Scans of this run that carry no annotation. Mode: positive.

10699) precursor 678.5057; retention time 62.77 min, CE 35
    288.1329  261
    308.9156  50
    369.3131  314
    450.4208  234
    469.8178  104
    477.4127  100
    478.0571  162
    492.2814  145
    507.3358  68
    516.5895  218
    551.5649  259
    553.8616  384
    583.9172  62
    595.0486  214
    618.1165  343
    624.4044  50
    659.6119  246
    660.3681  999
    661.2821  293
    668.5583  161

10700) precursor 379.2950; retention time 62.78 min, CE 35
    145.0514  11
    207.1801  10
    259.3026  14
    310.3856  12
    327.0118  17
    344.3217  14
    362.2847  999
    363.2082  18

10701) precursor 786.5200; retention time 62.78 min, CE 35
    421.3575  30
    456.0984  39
    522.1245  32
    553.4660  86
    601.4244  999
    609.4547  92
    610.1557  52
    620.0446  15
    639.2681  12
    688.6558  54
    699.1942  32
    714.3452  32
    719.2991  47
    731.7946  17
    737.7227  70
    750.5419  77
    767.5696  39
    768.3303  79
    769.1923  35
    778.9239  50

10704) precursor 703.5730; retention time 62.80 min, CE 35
    447.5197  273
    644.4781  322
    668.4741  999
    685.5650  887
    686.6296  571

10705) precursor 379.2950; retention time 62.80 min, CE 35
    329.7419  12
    351.3480  15
    362.2619  999
    363.2731  73

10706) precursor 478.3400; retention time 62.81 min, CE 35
    205.9138  21
    225.0116  12
    285.1050  13
    337.3357  73
    382.2097  10
    388.3313  14
    424.2890  22
    429.0342  17
    432.3454  13
    442.3070  160
    442.9207  27
    460.4646  999

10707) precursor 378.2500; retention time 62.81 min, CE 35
    126.9346  58
    133.1091  41
    136.9480  55
    147.0042  93
    149.0494  98
    155.1170  55
    162.9506  57
    165.0639  70
    167.0953  128
    169.1307  42
    171.1564  89
    179.1128  41
    183.9351  114
    192.9612  49
    194.9997  51
    201.1949  123
    217.0152  127
    250.2669  71
    258.1722  102
    262.1108  93
    270.2627  102
    277.3250  132
    286.0355  55
    289.1212  134
    294.1300  180
    317.1800  309
    318.0507  278
    329.1224  266
    332.2980  174
    336.9701  128
    341.9196  348
    342.9970  366
    347.1583  126
    360.4187  999
    361.2549  722
    369.6939  57

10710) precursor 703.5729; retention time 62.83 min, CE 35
    292.3271  57
    331.2482  227
    350.1677  78
    375.4254  999
    391.3111  103
    492.3649  53
    520.7816  113
    521.7089  50
    529.4827  147
    533.6227  137
    568.8519  78
    572.9617  80
    573.6303  47
    585.4743  119
    621.0434  364
    627.4199  157
    655.2228  82
    667.6891  62
    669.8013  235
    673.3667  40
    681.4181  63
    686.5532  700
    687.5069  418
    688.5273  100

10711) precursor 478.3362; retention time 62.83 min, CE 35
    206.0203  20
    337.2747  69
    340.2234  51
    419.1107  11
    442.2959  200
    460.3254  999

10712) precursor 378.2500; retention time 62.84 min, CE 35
    108.9938  36
    111.1134  22
    122.9222  85
    133.1121  174
    144.1196  220
    144.8746  83
    148.8821  80
    153.1681  85
    155.1103  60
    163.0631  52
    179.0622  66
    180.9579  63
    191.2083  50
    193.2157  107
    205.1290  215
    218.2582  87
    226.9746  69
    235.1378  46
    237.0349  36
    239.1060  112
    273.0555  50
    286.0121  29
    288.1833  404
    289.0835  80
    291.1649  52
    301.0234  264
    306.1157  36
    310.7144  117
    317.8102  87
    328.9147  217
    333.2147  22
    343.2520  140
    360.2611  613
    361.0028  999
    369.3732  148

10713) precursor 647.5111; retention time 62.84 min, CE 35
    184.0579  662
    363.0825  78
    375.4239  118
    409.1774  42
    451.7184  65
    473.4310  113
    485.0038  37
    490.5092  109
    503.4196  77
    516.5567  129
    557.7772  77
    585.4982  79
    603.5472  353
    610.7303  286
    612.2191  88
    615.3961  79
    617.0583  89
    629.5292  999
    630.2783  65
    632.5397  152

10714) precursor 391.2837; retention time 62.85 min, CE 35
    255.0501  31
    279.2530  13
    328.2132  17
    333.3210  14
    337.2085  11
    340.3661  28
    357.3085  56
    358.3073  56
    372.3370  10
    375.1942  999
    376.1835  17

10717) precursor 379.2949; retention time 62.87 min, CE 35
    343.2141  26
    344.2822  12
    350.1541  12
    361.2925  999
    362.2124  27

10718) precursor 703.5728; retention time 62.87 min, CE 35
    229.9573  124
    246.8879  58
    307.2099  77
    326.7642  68
    357.4091  83
    364.1882  76
    365.3396  29
    375.3546  999
    377.3596  68
    378.4044  38
    457.5541  37
    489.3520  50
    494.4964  49
    509.5515  80
    524.2328  30
    573.9917  40
    591.6089  22
    609.0057  167
    626.6867  85
    627.4375  72
    631.3900  124
    645.3504  86
    659.2396  45
    660.4736  84
    663.0267  39
    667.3728  70
    679.0411  39
    685.5562  70
    686.5831  603
    687.4205  425

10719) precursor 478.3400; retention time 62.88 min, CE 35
    206.1349  27
    337.3751  70
    424.8661  16
    442.2905  174
    459.8282  40
    460.4446  999

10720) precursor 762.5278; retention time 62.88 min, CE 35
    321.3764  11
    367.8021  17
    395.1613  22
    577.4197  999
    578.1750  14
    644.2499  12
    703.3648  26
    716.4951  27
    725.5244  95
    739.7025  53
    744.5959  31

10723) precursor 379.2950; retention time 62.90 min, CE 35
    343.3131  19
    361.2953  999
    362.2504  15

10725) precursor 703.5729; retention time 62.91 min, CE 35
    339.2764  195
    375.3909  531
    381.0753  156
    417.0593  106
    461.3281  81
    543.1883  200
    589.1976  140
    632.8930  80
    637.5999  999
    651.9195  101
    655.8805  272
    662.0712  207
    673.6140  326
    686.4403  776
    687.3653  982

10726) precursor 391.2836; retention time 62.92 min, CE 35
    195.9356  11
    208.1885  26
    321.2783  13
    339.0466  19
    340.0212  21
    347.3943  16
    357.3108  12
    362.1176  28
    372.4228  62
    375.2356  999

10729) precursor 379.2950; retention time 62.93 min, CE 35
    343.2134  17
    361.3299  999
    362.3995  13

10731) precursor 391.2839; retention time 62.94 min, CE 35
    208.1450  27
    311.9586  32
    328.3170  27
    329.3929  27
    335.3141  63
    346.3882  19
    358.2794  65
    375.3098  999

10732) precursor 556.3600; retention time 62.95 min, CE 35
    184.1413  62
    330.8988  16
    341.1916  11
    358.0021  16
    368.8985  19
    382.9609  10
    391.2488  19
    426.5157  12
    439.3779  12
    454.2313  33
    488.1304  16
    509.9691  39
    512.1730  15
    520.4075  17
    528.9586  15
    538.4357  999
    539.5400  42
    541.1669  32

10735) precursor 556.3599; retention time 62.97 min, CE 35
    461.2159  18
    496.6590  50
    513.5752  40
    514.8234  93
    538.4958  999

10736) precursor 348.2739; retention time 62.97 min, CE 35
    122.8708  82
    127.0319  43
    135.8438  33
    137.0206  59
    171.8267  118
    172.8351  258
    177.9248  32
    185.1309  26
    195.0156  51
    212.9286  999
    239.1253  133
    243.0143  62
    255.0629  129
    257.9921  45
    259.7876  18
    267.2435  33
    277.1191  16
    283.1729  114
    285.3275  110
    291.0588  151
    294.0883  20
    295.2808  334
    299.0817  179
    303.3438  22
    304.3658  18
    305.3009  95
    312.3340  83
    312.9572  177
    331.1364  197

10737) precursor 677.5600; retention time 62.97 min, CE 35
    318.3778  362
    453.7961  195
    459.6771  340
    559.1815  160
    562.2033  224
    633.3472  995
    653.9482  667
    663.5184  999

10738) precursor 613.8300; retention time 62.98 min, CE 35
    211.1226  45
    269.3392  77
    343.1658  65
    347.0701  68
    353.1500  86
    363.0267  69
    384.9827  46
    399.3726  42
    410.2924  155
    412.1047  24
    479.5736  123
    497.4037  135
    524.9398  148
    529.1039  54
    545.2198  111
    546.9151  242
    555.4495  24
    558.7950  102
    559.4203  65
    575.3536  247
    581.3903  47
    595.2635  999
    595.8713  108
    597.4674  105

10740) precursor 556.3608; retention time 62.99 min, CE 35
    184.0956  144
    234.2430  16
    289.2961  16
    291.1440  10
    371.3423  14
    394.1219  12
    429.3610  16
    495.6060  15
    497.2095  23
    503.7788  13
    511.4357  24
    520.3867  40
    526.3839  51
    537.8697  87
    538.5476  999
    539.7200  12

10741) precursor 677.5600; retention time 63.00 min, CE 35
    319.2203  242
    332.0454  80
    344.3837  60
    353.1280  85
    365.0217  145
    421.3227  124
    467.4140  175
    546.1672  282
    549.5070  285
    561.1571  73
    569.8042  201
    573.3494  144
    580.6605  178
    602.6904  112
    605.5052  150
    628.9610  143
    630.8798  999
    631.5748  251
    639.0275  98
    641.6202  811
    646.9048  490
    650.5392  202
    655.9512  163
    658.6259  227
    659.3176  252
    660.0342  228

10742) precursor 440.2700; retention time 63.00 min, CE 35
    166.9667  266
    175.1133  93
    181.1589  102
    211.1181  322
    220.8819  250
    233.1384  152
    237.2141  77
    257.2737  351
    267.1780  86
    271.1850  424
    280.9367  86
    286.3359  372
    296.2759  185
    327.2924  365
    329.2602  300
    342.3906  135
    347.3417  110
    363.0315  102
    373.3153  403
    379.2497  230
    380.1231  159
    385.1864  94
    386.7430  281
    396.3366  125
    396.9813  111
    403.2950  230
    404.8730  605
    408.3384  294
    409.3040  389
    421.4251  721
    422.2143  999
    423.2440  391

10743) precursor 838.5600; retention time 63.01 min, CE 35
    369.2188  82
    385.3047  118
    398.2513  112
    496.6920  155
    512.2997  323
    514.2005  228
    526.7553  75
    572.6973  294
    653.3017  980
    653.9767  85
    704.4255  57
    762.1332  245
    792.2132  137
    794.6980  148
    802.3982  312
    804.7310  208
    805.7693  393
    810.2055  209
    815.5090  999

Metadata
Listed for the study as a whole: food metagenome, blank sample
Acquired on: LTQ-FT (Thermo Fisher Scientific)
Sample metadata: food: Bread; organism: food metagenome
Study: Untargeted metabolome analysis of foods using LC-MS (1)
